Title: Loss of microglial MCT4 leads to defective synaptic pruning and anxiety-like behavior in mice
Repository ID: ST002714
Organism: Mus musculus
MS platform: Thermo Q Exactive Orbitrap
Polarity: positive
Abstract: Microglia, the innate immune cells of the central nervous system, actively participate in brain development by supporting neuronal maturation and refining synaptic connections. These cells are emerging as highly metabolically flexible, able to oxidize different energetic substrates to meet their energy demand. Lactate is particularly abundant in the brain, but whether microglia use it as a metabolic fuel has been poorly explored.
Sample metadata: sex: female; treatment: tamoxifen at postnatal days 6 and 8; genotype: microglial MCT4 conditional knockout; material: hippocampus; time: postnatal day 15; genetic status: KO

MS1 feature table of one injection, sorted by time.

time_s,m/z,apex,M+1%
175,74.097,2.7e4,-
175,383.331,1.8e4,28
175,118.086,1.4e4,-
175,106.951,1.2e4,-
175,381.316,9.2e3,26
175,108.081,8.8e3,-
175,274.873,8.7e3,-
175,152.022,8.3e3,-
175,772.527,8.1e3,-
175,156.042,6.6e3,-
175,206.886,6.1e3,-
175,290.269,4.8e3,-
175,284.295,4.7e3,-
175,94.065,4.1e3,-
175,132.003,4.0e3,-
175,85.076,3.6e3,-
175,93.057,3.3e3,-
175,89.729,3.1e3,-
175,158.964,2.9e3,-
175,410.849,2.8e3,-
175,120.081,2.8e3,-
175,98.071,2.7e3,-
175,426.822,2.7e3,-
175,111.092,2.7e3,-
175,729.592,2.6e3,-
176,530.325,6.7e3,-
176,85.393,3.5e3,-
177,101.071,5.4e5,-
177,105.042,2.5e5,-
177,270.279,7.5e4,17
177,836.523,6.0e3,-
177,244.191,4.6e3,-
177,301.285,3.2e3,-
177,228.196,5.3e3,-
178,69.045,3.6e4,-
179,341.248,7.9e3,-
179,83.056,3.3e3,-
179,74.071,2.9e4,-
179,79.990,1.6e4,-
179,334.311,8.4e3,-
179,89.841,5.6e3,-
179,358.217,5.1e3,-
179,837.526,4.8e3,-
180,369.352,5.2e4,27
180,144.982,6.0e5,-
181,179.093,1.9e4,-
181,140.082,3.3e4,-
181,148.087,5.2e3,-
181,120.056,5.1e3,-
182,146.981,3.2e5,-
182,366.373,9.5e4,24
182,284.295,5.1e4,-
182,334.311,6.5e3,-
182,844.527,6.2e3,-
182,847.545,4.0e3,-
182,100.063,3.5e3,-
182,822.530,2.6e3,-
182,114.066,1.3e5,-
182,69.045,1.3e5,-
182,74.071,1.1e5,-
182,153.139,1.1e5,-
182,110.020,6.4e4,-
182,171.149,4.6e4,-
182,86.097,2.9e4,-
182,74.097,2.9e4,-
182,384.348,2.5e4,27
182,84.058,2.0e4,-
182,296.295,1.9e4,-
182,90.977,1.8e4,-
182,338.342,1.6e4,22
182,152.022,1.1e4,-
182,274.873,8.0e3,-
182,747.609,6.9e3,-
182,87.062,6.1e3,-
182,190.912,6.0e3,-
182,144.978,5.4e3,-
182,230.248,5.0e3,-
182,290.847,4.9e3,-
182,813.619,4.7e3,-
182,206.886,4.5e3,-
182,81.617,3.9e3,-
182,102.055,3.4e3,-
182,87.399,3.4e3,-
182,170.089,3.2e3,-
182,138.058,3.2e3,-
182,89.953,3.1e3,-
182,85.393,3.0e3,-
182,84.731,2.8e3,-
184,146.981,1.8e5,-
184,110.020,4.8e4,-
184,69.045,8.4e4,-
185,344.213,3.6e3,-
186,170.097,4.5e5,-
186,104.107,1.1e5,-
186,774.544,6.3e4,49
186,84.508,3.4e4,-
186,522.356,2.8e4,30
186,798.542,1.8e4,-
186,399.326,1.6e4,30
186,184.074,8.6e3,-
186,663.454,8.4e3,-
186,87.062,7.4e3,-
186,89.841,7.3e3,-
186,773.531,6.4e3,-
186,744.554,5.4e3,-
186,81.505,5.2e3,-
186,685.436,4.4e3,-
186,81.617,3.9e3,-
186,85.393,3.6e3,-
186,89.729,3.4e3,-
186,680.481,3.4e3,-
186,89.953,3.4e3,-
186,84.731,3.3e3,-
186,86.059,2.9e3,-
186,90.065,2.7e3,-
186,84.945,2.6e3,-
186,105.042,3.6e5,-
186,103.955,2.4e4,-
186,86.097,2.3e4,-
186,106.951,8.5e3,-
186,102.068,5.4e3,-
186,144.976,5.4e3,-
186,110.522,4.8e3,-
186,138.058,4.3e3,-
186,407.756,4.1e3,44
186,117.110,3.4e3,-
186,116.071,2.9e3,-
186,213.983,2.9e3,-
187,84.044,5.5e4,-
187,90.977,1.8e4,-
188,110.020,4.2e4,-
188,296.295,5.7e3,-
188,89.507,5.2e3,-
189,114.066,1.1e5,4
189,105.954,1.1e4,-
189,85.040,1.0e4,-
189,100.063,7.5e3,-
189,187.127,7.3e3,-
189,72.068,3.5e3,-
189,136.048,3.1e3,-
189,81.617,2.7e3,-
189,146.981,4.3e5,4
189,153.139,1.1e5,-
189,145.986,4.3e4,-
189,102.074,3.5e4,-
189,122.925,3.5e4,-
189,74.097,3.2e4,-
189,86.097,2.2e4,-
189,90.977,1.7e4,-
189,137.046,1.1e4,-
189,365.321,1.0e4,33
189,144.977,8.3e3,-
189,145.980,7.4e3,-
189,367.337,5.8e3,-
189,108.081,5.6e3,-
189,144.988,4.9e3,-
189,796.526,4.7e3,-
189,101.068,4.4e3,-
189,93.057,4.0e3,-
189,107.070,3.9e3,-
189,664.457,3.6e3,-
190,381.316,3.2e4,28
190,81.045,3.0e4,-
190,140.082,1.1e4,-
190,199.181,6.7e3,-
190,99.055,5.9e3,-
190,100.076,5.2e3,-
190,71.061,5.0e3,-
190,716.523,4.5e3,-
190,845.529,3.9e3,-
190,866.528,3.2e3,-
190,83.168,2.8e3,-
190,454.293,2.7e3,-
190,368.340,2.7e3,-
192,69.045,1.3e5,-
192,110.020,5.4e4,-
192,81.393,6.8e3,-
192,101.075,4.5e3,-
192,87.062,4.0e3,-
193,140.082,3.1e4,-
193,179.093,2.4e4,-
193,385.347,6.5e3,-
193,138.058,6.2e3,-
193,148.087,5.1e3,-
193,74.097,2.7e4,-
193,84.057,1.3e4,-
193,83.058,1.3e4,-
193,120.048,5.1e3,-
193,284.295,4.3e3,-
194,170.097,4.5e5,-
194,146.981,3.6e5,-
194,104.107,6.9e4,-
194,122.925,5.0e4,-
194,79.990,4.3e4,-
194,74.071,3.2e4,-
194,365.321,2.2e4,32
194,86.097,2.2e4,6
194,118.086,2.0e4,11
194,136.022,1.4e4,-
194,106.951,1.4e4,-
